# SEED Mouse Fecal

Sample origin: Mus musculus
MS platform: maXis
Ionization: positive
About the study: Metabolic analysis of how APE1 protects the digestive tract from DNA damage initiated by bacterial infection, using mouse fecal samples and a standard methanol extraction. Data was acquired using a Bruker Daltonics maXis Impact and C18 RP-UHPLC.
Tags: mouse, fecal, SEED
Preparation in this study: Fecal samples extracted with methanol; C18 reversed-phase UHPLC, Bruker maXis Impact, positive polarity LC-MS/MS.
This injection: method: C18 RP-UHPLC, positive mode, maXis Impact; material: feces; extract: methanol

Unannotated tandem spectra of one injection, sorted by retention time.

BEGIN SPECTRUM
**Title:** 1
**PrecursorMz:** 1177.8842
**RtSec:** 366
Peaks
357.2790 → 1000; 358.2823 → 271; 375.2892 → 171; 785.5914 → 114; 339.2685 → 65; 786.5949 → 61; 376.2928 → 46
END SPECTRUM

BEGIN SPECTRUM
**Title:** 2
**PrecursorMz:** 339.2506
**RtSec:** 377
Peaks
123.0440 → 1000; 339.2487 → 154; 319.2247 → 113; 124.0491 → 105; 107.0861 → 97; 137.0610 → 83; 209.0759 → 80; 181.0847 → 76
165.0928 → 70; 109.1029 → 67; 123.0824 → 56; 337.1991 → 53; 291.2267 → 53; 123.1183 → 52; 183.0618 → 48; 320.2236 → 46
109.0648 → 43; 291.1216 → 42; 153.0922 → 41; 205.0826 → 41
END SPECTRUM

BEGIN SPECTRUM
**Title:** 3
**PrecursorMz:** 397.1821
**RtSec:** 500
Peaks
137.0593 → 1000; 177.0897 → 323; 209.0781 → 207; 163.0740 → 193; 237.1088 → 174; 123.0427 → 170; 223.0925 → 118; 181.0829 → 108
193.0825 → 101; 207.0982 → 98; 267.1210 → 93; 179.0690 → 89; 191.1037 → 89; 109.0646 → 79; 109.1024 → 79; 123.0792 → 77
251.0876 → 75; 151.0733 → 71; 251.1245 → 67; 337.1523 → 67; 121.0635 → 63; 181.0508 → 61
END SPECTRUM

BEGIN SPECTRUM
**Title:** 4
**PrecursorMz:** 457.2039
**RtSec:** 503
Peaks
455.3340 → 1000; 209.0766 → 228; 123.0413 → 218; 181.0841 → 178; 137.0569 → 144; 197.0785 → 127; 123.0791 → 127; 165.0504 → 114
193.0841 → 98; 237.1096 → 95; 195.1002 → 93; 177.0891 → 86; 253.1014 → 80; 267.1191 → 74; 253.1401 → 71; 207.0963 → 70
179.1030 → 70; 221.1130 → 69; 251.1212 → 69; 139.0757 → 66; 179.0691 → 66; 121.0596 → 63
END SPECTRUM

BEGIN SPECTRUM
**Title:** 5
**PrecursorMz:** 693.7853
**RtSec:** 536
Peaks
693.7836 → 1000; 123.0411 → 127; 133.0854 → 117; 197.0773 → 111; 329.1548 → 92; 137.0558 → 92; 195.0982 → 88; 181.0829 → 71
385.1848 → 66; 147.1020 → 65; 255.1185 → 62; 193.0831 → 62; 89.0597 → 59; 253.1015 → 56; 177.1122 → 55; 313.1633 → 54
191.1287 → 50; 211.0936 → 50; 235.1321 → 50; 691.3863 → 50; 691.5098 → 47; 237.1075 → 47
END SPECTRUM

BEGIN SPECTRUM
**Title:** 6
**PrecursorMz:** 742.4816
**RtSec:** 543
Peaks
742.4803 → 1000; 123.0403 → 108; 133.0844 → 107; 181.0841 → 67; 137.0566 → 65; 197.0770 → 63; 89.0610 → 62; 237.1088 → 61
117.0913 → 52; 177.1122 → 51; 195.0967 → 44; 313.1599 → 42; 740.4636 → 41; 253.1048 → 40; 209.0807 → 38; 439.2326 → 36
211.0960 → 36; 193.0824 → 36; 267.1197 → 35; 295.1509 → 31; 191.1261 → 30; 329.1541 → 30
END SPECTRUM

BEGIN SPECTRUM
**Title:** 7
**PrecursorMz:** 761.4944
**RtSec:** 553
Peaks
761.4927 → 1000; 133.0856 → 112; 758.5147 → 102; 137.0567 → 99; 758.0164 → 87; 89.0603 → 85; 211.0912 → 73; 123.0419 → 71
197.0783 → 65; 181.0826 → 63; 177.1127 → 61; 117.0922 → 51; 387.1946 → 48; 255.1206 → 47; 369.1863 → 44; 311.1424 → 41
403.1922 → 39; 191.1261 → 38; 329.1543 → 38; 759.0217 → 37; 195.0993 → 36; 313.1612 → 35
END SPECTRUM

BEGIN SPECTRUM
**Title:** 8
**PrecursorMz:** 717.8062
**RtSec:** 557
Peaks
717.8022 → 1000; 123.0411 → 181; 137.0571 → 94; 89.0599 → 83; 716.2033 → 75; 197.0773 → 69; 255.1180 → 66; 715.5477 → 66
403.1866 → 62; 329.1552 → 59; 181.0836 → 57; 267.1195 → 57; 133.0850 → 55; 341.1566 → 53; 211.0920 → 51; 195.1040 → 45
295.1531 → 43; 397.1795 → 43; 123.0788 → 42; 323.1438 → 40; 151.0851 → 40; 385.1819 → 39
END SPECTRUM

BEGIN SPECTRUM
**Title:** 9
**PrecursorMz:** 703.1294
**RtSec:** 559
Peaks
703.1256 → 1000; 123.0413 → 185; 329.1555 → 160; 197.0768 → 157; 237.1095 → 125; 137.0564 → 104; 181.0806 → 102; 209.0749 → 99
133.0843 → 97; 255.1169 → 96; 89.0595 → 94; 195.0984 → 83; 385.1803 → 82; 311.1483 → 80; 193.0812 → 75; 325.1603 → 67
701.5505 → 67; 147.1010 → 66; 699.5516 → 62; 271.1123 → 61; 253.1058 → 60; 239.0872 → 59
END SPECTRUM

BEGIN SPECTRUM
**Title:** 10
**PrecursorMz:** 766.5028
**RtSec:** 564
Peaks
766.4992 → 1000; 123.0415 → 67; 133.0860 → 67; 237.1084 → 52; 89.0601 → 46; 117.0905 → 46; 403.1933 → 42; 329.1599 → 40
147.1016 → 39; 177.1113 → 38; 255.1194 → 34; 137.0559 → 34; 193.0821 → 32; 197.0780 → 32; 181.0819 → 31; 195.0991 → 31
211.0966 → 29; 179.0670 → 26; 341.1576 → 25; 223.0923 → 25; 763.4774 → 25; 387.1921 → 25
END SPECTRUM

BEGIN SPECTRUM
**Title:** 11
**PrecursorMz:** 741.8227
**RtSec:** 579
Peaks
741.8214 → 1000; 197.0779 → 128; 89.0599 → 109; 133.0853 → 109; 123.0406 → 106; 209.0764 → 94; 195.0989 → 90; 137.0570 → 76
237.1085 → 73; 385.1816 → 71; 181.0843 → 66; 211.0927 → 59; 147.1006 → 57; 255.1186 → 55; 329.1555 → 54; 425.2131 → 53
739.3900 → 50; 381.1878 → 48; 223.0920 → 48; 103.0741 → 46; 183.0616 → 45; 325.1599 → 44
END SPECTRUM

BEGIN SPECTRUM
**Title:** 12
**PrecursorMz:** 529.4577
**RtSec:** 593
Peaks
529.4579 → 1000; 527.4396 → 185; 123.0403 → 130; 209.0774 → 81; 527.3965 → 71; 137.0572 → 70; 195.0990 → 62; 181.0833 → 61
267.1212 → 61; 193.0825 → 54; 211.0930 → 54; 197.0777 → 49; 255.1192 → 43; 237.1086 → 36; 207.0976 → 35; 253.1046 → 35
165.0524 → 32; 329.1577 → 32; 295.1545 → 30; 235.1295 → 29; 283.1100 → 27; 223.0938 → 25
END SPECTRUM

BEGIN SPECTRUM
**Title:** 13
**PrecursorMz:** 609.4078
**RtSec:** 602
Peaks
609.4089 → 1000; 123.0404 → 192; 197.0783 → 169; 181.0828 → 141; 255.1201 → 127; 137.0562 → 121; 237.1080 → 95; 209.0783 → 91
295.1506 → 83; 179.0690 → 74; 253.1042 → 66; 221.1143 → 63; 223.0921 → 63; 251.1244 → 60; 195.0987 → 58; 309.1695 → 56
607.3956 → 56; 251.0867 → 54; 193.0838 → 54; 329.1568 → 54; 607.3035 → 53; 311.1467 → 51
END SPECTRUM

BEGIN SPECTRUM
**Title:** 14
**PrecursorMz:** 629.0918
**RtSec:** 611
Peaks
629.0909 → 1000; 627.5282 → 177; 329.1550 → 156; 123.0418 → 154; 197.0780 → 145; 311.1454 → 91; 237.1088 → 88; 209.0792 → 86
181.0834 → 84; 137.0571 → 78; 183.0623 → 69; 195.0971 → 63; 267.1188 → 62; 325.1599 → 56; 253.1019 → 54; 313.1626 → 47
193.0816 → 46; 255.1197 → 46; 341.1538 → 43; 571.5064 → 39; 123.0801 → 39; 121.0639 → 38
END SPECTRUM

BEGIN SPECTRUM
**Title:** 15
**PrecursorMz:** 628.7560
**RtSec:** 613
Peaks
628.7557 → 1000; 123.0405 → 140; 329.1562 → 88; 197.0775 → 87; 255.1198 → 87; 181.0832 → 77; 193.0815 → 53; 137.0562 → 51
237.1099 → 50; 209.0785 → 47; 221.1137 → 44; 267.1189 → 39; 183.0621 → 38; 313.1631 → 37; 253.1035 → 35; 323.1458 → 35
177.0887 → 35; 235.1297 → 34; 309.1667 → 34; 341.1578 → 32; 239.1225 → 32; 179.0672 → 31
END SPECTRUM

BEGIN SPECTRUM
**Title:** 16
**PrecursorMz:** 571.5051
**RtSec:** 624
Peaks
571.5049 → 1000; 123.0416 → 117; 181.0821 → 89; 137.0569 → 74; 569.4846 → 59; 255.1199 → 55; 195.0978 → 53; 329.1559 → 51
197.0775 → 51; 193.0833 → 50; 209.0781 → 48; 295.1486 → 39; 237.1108 → 38; 251.1237 → 37; 211.0942 → 37; 267.1204 → 33
179.0662 → 32; 235.1307 → 30; 179.1041 → 28; 569.2881 → 28; 183.0620 → 27; 311.1477 → 27
END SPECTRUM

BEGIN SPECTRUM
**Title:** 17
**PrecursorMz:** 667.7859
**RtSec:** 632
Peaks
667.7854 → 1000; 123.0412 → 117; 209.0786 → 86; 197.0773 → 85; 237.1085 → 74; 181.0833 → 71; 329.1566 → 68; 137.0573 → 58
295.1502 → 58; 211.0925 → 58; 665.3281 → 48; 255.1177 → 45; 269.1347 → 43; 351.1752 → 43; 221.1140 → 43; 195.0970 → 40
239.0895 → 40; 193.0831 → 39; 253.1029 → 37; 438.2943 → 36; 369.1886 → 35; 177.0891 → 35
END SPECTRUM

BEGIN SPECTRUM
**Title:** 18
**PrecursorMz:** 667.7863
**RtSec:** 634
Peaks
667.7863 → 1000; 123.0404 → 47; 255.1211 → 31; 193.0836 → 28; 197.0761 → 28; 237.1094 → 26; 380.2438 → 26; 329.1584 → 24
195.0980 → 22; 181.0833 → 22; 311.1453 → 21; 137.0565 → 21; 467.3045 → 20; 438.2874 → 19; 295.1512 → 17; 211.0908 → 17
253.1017 → 17; 665.3453 → 16; 563.3758 → 16; 351.1752 → 16; 267.1224 → 15; 239.1257 → 14
END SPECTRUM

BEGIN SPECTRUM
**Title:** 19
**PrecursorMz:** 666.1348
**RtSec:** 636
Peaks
123.0418 → 1000; 329.1577 → 602; 195.0991 → 545; 438.2867 → 540; 197.0789 → 476; 409.2679 → 473; 137.0567 → 471; 237.1096 → 471
621.4161 → 410; 447.2956 → 408; 181.0836 → 382; 389.2515 → 371; 209.0816 → 349; 351.2244 → 348; 307.1490 → 318; 365.1924 → 302
323.1459 → 293; 255.1215 → 290; 251.1242 → 285; 221.1124 → 282; 239.1254 → 281; 183.0631 → 278
END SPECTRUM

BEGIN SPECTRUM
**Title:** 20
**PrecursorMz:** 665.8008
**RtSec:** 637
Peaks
123.0413 → 1000; 197.0786 → 683; 137.0566 → 596; 209.0774 → 593; 447.2888 → 569; 255.1202 → 540; 237.1075 → 533; 438.2852 → 509
251.1233 → 467; 389.2502 → 450; 329.1577 → 424; 181.0814 → 412; 195.0975 → 400; 253.1039 → 394; 505.3318 → 382; 211.0921 → 374
563.3755 → 374; 311.1462 → 362; 409.2662 → 348; 365.1947 → 343; 271.1150 → 340; 380.2442 → 339
END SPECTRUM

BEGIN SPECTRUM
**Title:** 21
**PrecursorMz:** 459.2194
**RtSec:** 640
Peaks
123.0415 → 1000; 181.0832 → 677; 255.1197 → 650; 197.0779 → 537; 137.0566 → 510; 183.0620 → 437; 209.0779 → 418; 269.1340 → 377
195.0974 → 315; 237.1104 → 264; 457.3443 → 247; 179.0653 → 241; 329.1547 → 228; 193.0835 → 218; 253.1046 → 216; 457.2462 → 216
165.0522 → 206; 223.0938 → 186; 177.0881 → 182; 139.0737 → 180; 256.1241 → 171; 459.2158 → 164
END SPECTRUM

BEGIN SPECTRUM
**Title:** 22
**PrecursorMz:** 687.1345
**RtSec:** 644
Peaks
687.1335 → 1000; 123.0413 → 87; 329.1577 → 73; 255.1211 → 65; 685.4311 → 60; 197.0784 → 57; 685.5878 → 52; 137.0570 → 50
209.0794 → 43; 181.0833 → 42; 385.1813 → 39; 685.3716 → 36; 195.0985 → 34; 183.0630 → 32; 267.1193 → 30; 237.1091 → 28
369.1869 → 27; 179.0678 → 25; 251.1231 → 25; 193.0824 → 25; 271.1143 → 25; 367.1747 → 24
END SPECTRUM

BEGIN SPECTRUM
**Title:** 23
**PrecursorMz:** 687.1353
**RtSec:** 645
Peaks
687.1348 → 1000; 685.4340 → 59; 329.1584 → 56; 123.0432 → 41; 685.5699 → 40; 197.0777 → 39; 181.0823 → 31; 237.1090 → 28
137.0571 → 26; 255.1228 → 25; 211.0949 → 23; 209.0778 → 22; 409.2628 → 21; 193.0833 → 21; 195.0981 → 21; 311.1478 → 20
179.0677 → 19; 369.1877 → 19; 251.1245 → 18; 381.1909 → 18; 183.0624 → 17; 267.1195 → 17
END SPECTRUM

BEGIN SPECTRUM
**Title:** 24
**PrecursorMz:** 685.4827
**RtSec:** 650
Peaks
123.0414 → 1000; 438.2893 → 659; 209.0777 → 532; 197.0771 → 499; 329.1556 → 498; 255.1208 → 490; 181.0833 → 474; 195.0983 → 448
137.0561 → 436; 369.1869 → 410; 409.2636 → 405; 447.2932 → 394; 389.2515 → 383; 679.4579 → 352; 505.3356 → 347; 467.3080 → 335
496.3270 → 332; 325.1590 → 314; 295.1558 → 305; 271.1162 → 294; 683.3595 → 287; 563.3703 → 286
END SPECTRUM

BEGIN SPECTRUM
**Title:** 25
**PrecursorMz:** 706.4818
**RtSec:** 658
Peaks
706.4821 → 1000; 329.1587 → 39; 123.0418 → 37; 181.0831 → 27; 197.0791 → 26; 255.1195 → 24; 467.3087 → 22; 271.1156 → 21
447.2931 → 20; 193.0823 → 20; 137.0579 → 19; 403.1942 → 19; 409.2626 → 19; 385.1847 → 18; 209.0782 → 18; 679.4625 → 17
496.3279 → 17; 195.1006 → 16; 703.3474 → 15; 387.1971 → 15; 438.2917 → 14; 389.2476 → 12
END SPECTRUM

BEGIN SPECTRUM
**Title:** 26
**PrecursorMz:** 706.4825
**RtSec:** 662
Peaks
706.4820 → 1000; 409.2676 → 17; 123.0417 → 16; 329.1575 → 15; 679.4570 → 15; 438.2877 → 14; 197.0789 → 14; 447.2951 → 14
181.0842 → 12; 525.3553 → 12; 403.1907 → 12; 467.3072 → 12; 209.0777 → 11; 255.1198 → 11; 117.0910 → 11; 563.3767 → 10
380.2471 → 10; 496.3268 → 10; 385.1852 → 9; 525.8518 → 9; 554.3773 → 9; 237.1081 → 9
END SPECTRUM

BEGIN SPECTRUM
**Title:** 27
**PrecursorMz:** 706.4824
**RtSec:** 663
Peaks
706.4812 → 1000; 438.2891 → 22; 123.0408 → 19; 496.3314 → 18; 409.2665 → 17; 467.3113 → 16; 329.1589 → 15; 621.4127 → 15
137.0572 → 15; 197.0768 → 14; 255.1213 → 12; 447.2914 → 12; 409.7711 → 11; 505.3341 → 11; 195.1008 → 10; 237.1098 → 10
389.2519 → 10; 438.7895 → 10; 117.0916 → 10; 380.2458 → 9; 181.0830 → 9; 209.0773 → 9
END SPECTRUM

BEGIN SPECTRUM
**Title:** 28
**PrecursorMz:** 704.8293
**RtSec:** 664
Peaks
123.0411 → 1000; 329.1567 → 662; 255.1208 → 656; 409.2641 → 626; 447.2935 → 624; 137.0567 → 585; 197.0770 → 583; 467.3065 → 564
621.4153 → 535; 438.2856 → 499; 403.1948 → 492; 181.0834 → 441; 209.0783 → 427; 525.3476 → 415; 389.2527 → 407; 554.3754 → 394
679.4594 → 385; 505.3342 → 379; 385.1813 → 375; 563.3777 → 359; 269.1345 → 347; 467.8066 → 347
END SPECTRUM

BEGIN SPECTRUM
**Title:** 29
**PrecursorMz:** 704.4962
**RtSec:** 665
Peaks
329.1570 → 1000; 123.0414 → 927; 438.2879 → 742; 255.1201 → 633; 137.0575 → 593; 197.0769 → 573; 447.2907 → 490; 181.0835 → 438
237.1110 → 418; 211.0943 → 402; 409.2660 → 399; 193.0828 → 385; 505.3331 → 378; 253.1042 → 350; 209.0784 → 334; 389.2521 → 334
179.0691 → 333; 467.8084 → 332; 385.1814 → 319; 679.4687 → 309; 403.1963 → 305; 269.1353 → 298
END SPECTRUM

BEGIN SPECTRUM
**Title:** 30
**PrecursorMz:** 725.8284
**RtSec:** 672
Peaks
725.8284 → 1000; 685.4340 → 125; 686.4399 → 54; 197.0788 → 41; 123.0413 → 37; 237.1077 → 32; 329.1602 → 31; 211.0935 → 30
181.0836 → 28; 255.1197 → 27; 137.0572 → 26; 209.0797 → 25; 223.0925 → 24; 367.1727 → 21; 195.0986 → 21; 235.1301 → 20
723.3653 → 19; 369.1882 → 19; 183.0621 → 18; 253.1013 → 18; 381.1903 → 18; 341.1562 → 17
END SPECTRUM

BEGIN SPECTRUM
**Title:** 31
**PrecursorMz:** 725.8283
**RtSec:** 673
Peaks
725.8285 → 1000; 685.4364 → 56; 123.0414 → 36; 686.4444 → 22; 181.0842 → 21; 496.3260 → 18; 409.2655 → 17; 197.0788 → 17
329.1535 → 17; 255.1203 → 16; 209.0787 → 16; 295.1497 → 16; 137.0588 → 15; 221.1138 → 15; 271.1131 → 15; 389.2518 → 14
467.3106 → 14; 621.4207 → 14; 341.1571 → 14; 447.2924 → 13; 211.0921 → 13; 380.2474 → 12
END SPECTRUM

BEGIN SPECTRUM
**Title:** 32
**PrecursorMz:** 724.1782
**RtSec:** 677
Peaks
685.4336 → 1000; 123.0420 → 676; 181.0835 → 630; 496.3297 → 603; 467.3051 → 561; 137.0575 → 516; 403.1935 → 505; 679.4586 → 491
686.4423 → 469; 211.0953 → 467; 447.2942 → 465; 389.2490 → 464; 380.2469 → 450; 329.1590 → 448; 554.3704 → 439; 563.3839 → 423
496.8291 → 402; 197.0777 → 384; 237.1096 → 383; 251.1243 → 383; 409.2645 → 371; 209.0779 → 355
END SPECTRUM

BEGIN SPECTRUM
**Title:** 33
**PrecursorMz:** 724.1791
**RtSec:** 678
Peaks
685.4366 → 1000; 123.0429 → 684; 137.0559 → 553; 496.3319 → 493; 438.2878 → 483; 181.0843 → 442; 403.1934 → 436; 329.1562 → 411
255.1189 → 408; 467.3063 → 395; 409.2682 → 349; 237.1079 → 324; 621.4167 → 323; 447.2916 → 322; 117.0894 → 316; 197.0785 → 315
389.2519 → 307; 223.0959 → 299; 686.4435 → 294; 195.0986 → 281; 186.1252 → 274; 496.8296 → 270
END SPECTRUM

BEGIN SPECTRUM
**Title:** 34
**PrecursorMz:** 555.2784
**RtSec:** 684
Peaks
123.0413 → 1000; 237.1094 → 578; 181.0844 → 492; 253.1028 → 431; 195.0996 → 423; 251.1263 → 401; 197.0771 → 400; 193.0830 → 381
235.1286 → 344; 552.6347 → 343; 255.1203 → 315; 209.0786 → 289; 223.0941 → 283; 553.2653 → 267; 179.1049 → 263; 553.2972 → 240
313.1595 → 239; 277.1416 → 237; 221.1129 → 235; 307.1525 → 234; 137.0565 → 228; 267.1207 → 204
END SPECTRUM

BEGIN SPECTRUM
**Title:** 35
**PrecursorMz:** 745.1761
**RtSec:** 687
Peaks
745.1755 → 1000; 123.0422 → 68; 197.0777 → 42; 311.1457 → 34; 209.0804 → 30; 255.1198 → 28; 181.0847 → 27; 195.0994 → 27
387.1973 → 27; 385.1828 → 26; 137.0571 → 24; 443.2243 → 21; 467.3066 → 20; 438.2918 → 20; 329.1594 → 20; 211.0956 → 19
267.1214 → 19; 403.1941 → 19; 271.1147 → 18; 253.1047 → 18; 743.6326 → 17; 496.3257 → 17
END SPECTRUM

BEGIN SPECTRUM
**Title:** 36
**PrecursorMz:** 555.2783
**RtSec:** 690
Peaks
123.0416 → 1000; 181.0833 → 494; 237.1096 → 394; 197.0782 → 352; 195.0979 → 327; 295.1523 → 294; 137.0570 → 284; 209.0795 → 267
552.6323 → 267; 183.0606 → 258; 255.1212 → 249; 211.0943 → 226; 193.0846 → 222; 313.1615 → 205; 553.2585 → 199; 267.1207 → 188
311.1477 → 184; 253.1050 → 177; 223.0942 → 176; 179.1026 → 174; 251.1232 → 171; 555.2756 → 168
END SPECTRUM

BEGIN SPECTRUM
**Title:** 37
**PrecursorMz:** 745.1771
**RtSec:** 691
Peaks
745.1778 → 1000; 467.3085 → 20; 409.2658 → 20; 438.2849 → 19; 123.0420 → 19; 197.0778 → 18; 137.0582 → 17; 181.0842 → 17
195.0983 → 15; 255.1209 → 14; 737.5046 → 13; 447.2957 → 13; 329.1588 → 13; 525.3514 → 13; 237.1096 → 12; 399.1961 → 12
496.3312 → 12; 193.0829 → 11; 389.2460 → 10; 211.0944 → 10; 554.3748 → 10; 385.1810 → 10
END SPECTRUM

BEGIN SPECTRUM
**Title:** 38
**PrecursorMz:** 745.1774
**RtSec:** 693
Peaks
745.1782 → 1000; 123.0427 → 22; 438.2882 → 21; 409.2672 → 19; 329.1549 → 18; 255.1190 → 18; 447.2912 → 17; 467.3065 → 17
197.0788 → 13; 737.5064 → 13; 237.1091 → 12; 195.0989 → 12; 137.0585 → 12; 181.0833 → 12; 496.8385 → 11; 211.0945 → 11
505.3412 → 11; 554.3710 → 11; 679.4608 → 10; 380.2438 → 10; 496.3318 → 10; 209.0779 → 10
END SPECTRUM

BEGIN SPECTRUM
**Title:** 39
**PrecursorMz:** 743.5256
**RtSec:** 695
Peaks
123.0408 → 1000; 438.2827 → 795; 409.2672 → 583; 237.1102 → 559; 496.3297 → 495; 181.0832 → 462; 193.0862 → 441; 197.0776 → 428
137.0560 → 423; 741.6584 → 414; 253.1045 → 401; 255.1204 → 398; 741.3808 → 397; 525.3487 → 385; 467.3096 → 383; 447.2973 → 371
385.1859 → 360; 389.2537 → 360; 737.5007 → 359; 403.1974 → 357; 311.1473 → 353; 209.0780 → 351
END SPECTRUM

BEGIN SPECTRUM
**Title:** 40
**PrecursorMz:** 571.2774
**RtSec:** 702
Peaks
123.0420 → 1000; 181.0841 → 489; 137.0575 → 459; 255.1207 → 393; 195.0986 → 354; 197.0792 → 342; 329.1577 → 303; 237.1106 → 274
209.0788 → 250; 183.0627 → 250; 313.1606 → 248; 569.2939 → 236; 267.1201 → 231; 251.1251 → 228; 325.1598 → 208; 211.0929 → 207
193.0842 → 201; 295.1522 → 199; 253.1069 → 195; 568.5665 → 192; 309.1291 → 179; 179.0684 → 176
END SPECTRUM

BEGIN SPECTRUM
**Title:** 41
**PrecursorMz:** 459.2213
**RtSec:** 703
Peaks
123.0416 → 1000; 255.1206 → 996; 137.0570 → 598; 181.0832 → 517; 329.1590 → 504; 197.0769 → 324; 269.1344 → 305; 457.3326 → 299
183.0630 → 267; 237.1109 → 264; 209.0768 → 262; 195.0986 → 258; 179.0661 → 242; 211.0932 → 223; 193.0830 → 219; 457.2345 → 184
253.1064 → 168; 177.0883 → 165; 138.0639 → 158; 165.0523 → 146; 311.1501 → 143; 235.1321 → 130
END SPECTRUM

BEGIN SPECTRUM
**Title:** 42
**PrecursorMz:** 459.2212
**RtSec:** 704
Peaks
123.0414 → 1000; 255.1207 → 726; 183.0625 → 445; 197.0783 → 435; 137.0573 → 432; 181.0846 → 363; 329.1554 → 264; 457.3481 → 263
195.0995 → 250; 237.1102 → 226; 269.1342 → 222; 209.0800 → 201; 271.1183 → 167; 165.0529 → 164; 457.2416 → 157; 403.2849 → 146
193.0828 → 136; 235.1278 → 136; 253.1031 → 128; 253.1374 → 126; 179.0682 → 123; 267.1176 → 118
END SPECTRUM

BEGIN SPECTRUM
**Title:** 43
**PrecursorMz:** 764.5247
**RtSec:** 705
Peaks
764.5237 → 1000; 197.0787 → 36; 403.1925 → 30; 123.0416 → 28; 409.2651 → 25; 181.0848 → 24; 271.1144 → 22; 438.2855 → 21
251.1263 → 20; 467.3110 → 20; 137.0571 → 20; 255.1211 → 19; 443.2264 → 17; 369.1854 → 16; 467.8091 → 16; 387.2003 → 16
397.1832 → 16; 329.1589 → 15; 457.2415 → 14; 237.1101 → 14; 762.4965 → 14; 179.0669 → 13
END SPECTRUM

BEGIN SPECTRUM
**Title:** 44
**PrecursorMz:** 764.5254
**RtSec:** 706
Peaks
764.5250 → 1000; 197.0774 → 31; 123.0413 → 26; 329.1594 → 23; 255.1204 → 21; 438.2929 → 17; 443.2253 → 14; 554.3695 → 14
137.0580 → 14; 181.0826 → 13; 253.1041 → 13; 237.1109 → 13; 467.3055 → 13; 387.1935 → 13; 459.2206 → 13; 467.8105 → 13
209.0775 → 13; 403.1935 → 13; 186.1238 → 12; 496.3283 → 12; 399.1973 → 12; 253.1424 → 12
END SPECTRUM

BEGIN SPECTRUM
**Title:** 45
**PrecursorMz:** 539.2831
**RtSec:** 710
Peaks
123.0416 → 1000; 181.0838 → 680; 295.1505 → 403; 209.0809 → 396; 539.2830 → 355; 537.2687 → 327; 237.1090 → 326; 235.1328 → 316
197.0803 → 309; 137.0572 → 300; 193.0837 → 271; 179.0671 → 243; 195.0995 → 241; 221.1156 → 239; 223.0919 → 238; 293.1704 → 222
279.1205 → 219; 163.0735 → 217; 277.1403 → 212; 293.1380 → 212; 179.1045 → 209; 211.0936 → 205
END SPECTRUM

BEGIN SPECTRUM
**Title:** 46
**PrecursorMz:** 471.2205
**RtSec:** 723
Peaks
123.0426 → 1000; 181.0845 → 424; 209.0786 → 417; 267.1207 → 382; 197.0793 → 376; 237.1099 → 326; 469.2400 → 301; 325.1654 → 294
207.1007 → 270; 223.0941 → 266; 137.0582 → 252; 193.0828 → 234; 165.0514 → 232; 183.0641 → 223; 195.0990 → 204; 255.1250 → 203
211.0934 → 193; 265.1058 → 193; 283.1196 → 168; 121.0620 → 164; 281.1354 → 151; 251.1251 → 147
END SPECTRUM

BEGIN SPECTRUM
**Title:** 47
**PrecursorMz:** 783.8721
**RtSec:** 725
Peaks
783.8716 → 1000; 123.0416 → 42; 137.0578 → 33; 181.0834 → 27; 255.1218 → 26; 329.1571 → 26; 197.0795 → 24; 133.0864 → 24
237.1097 → 23; 211.0953 → 23; 269.1364 → 22; 781.3775 → 22; 195.0973 → 22; 209.0784 → 21; 380.2484 → 19; 467.3065 → 17
409.2644 → 16; 781.7359 → 16; 525.3538 → 15; 403.1904 → 15; 267.1232 → 15; 525.8656 → 14
END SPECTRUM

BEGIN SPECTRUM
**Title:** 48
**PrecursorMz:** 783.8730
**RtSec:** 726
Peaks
783.8716 → 1000; 197.0780 → 36; 123.0422 → 29; 403.1946 → 26; 255.1210 → 24; 781.7396 → 21; 181.0812 → 21; 209.0787 → 20
133.0856 → 20; 781.4100 → 20; 438.2898 → 20; 271.1139 → 19; 237.1095 → 19; 329.1584 → 19; 267.1258 → 18; 211.0947 → 18
397.1820 → 18; 179.0674 → 17; 195.0984 → 17; 496.3294 → 17; 409.2197 → 17; 137.0602 → 16
END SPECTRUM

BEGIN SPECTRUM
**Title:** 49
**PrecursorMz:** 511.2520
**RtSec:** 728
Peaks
123.0419 → 1000; 267.1205 → 517; 209.0773 → 452; 137.0565 → 381; 181.0830 → 379; 197.0781 → 357; 256.2643 → 357; 195.0983 → 354
237.1094 → 327; 193.0823 → 314; 223.0942 → 309; 283.2604 → 309; 511.2594 → 302; 251.1255 → 296; 509.2651 → 294; 211.0933 → 289
221.1166 → 224; 509.3079 → 219; 253.1071 → 217; 251.0888 → 215; 255.1188 → 215; 177.0880 → 202
END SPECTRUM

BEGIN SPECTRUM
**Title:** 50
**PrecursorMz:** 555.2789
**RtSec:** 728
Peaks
123.0419 → 1000; 181.0821 → 694; 255.1203 → 463; 193.0841 → 462; 197.0787 → 429; 209.0790 → 415; 237.1110 → 402; 553.2944 → 401
552.6378 → 398; 251.1246 → 370; 195.0993 → 368; 223.0958 → 349; 137.0571 → 344; 235.1319 → 343; 295.1555 → 305; 121.0619 → 300
179.0682 → 281; 253.1394 → 274; 267.1198 → 274; 555.2839 → 253; 253.1055 → 252; 179.1030 → 241
END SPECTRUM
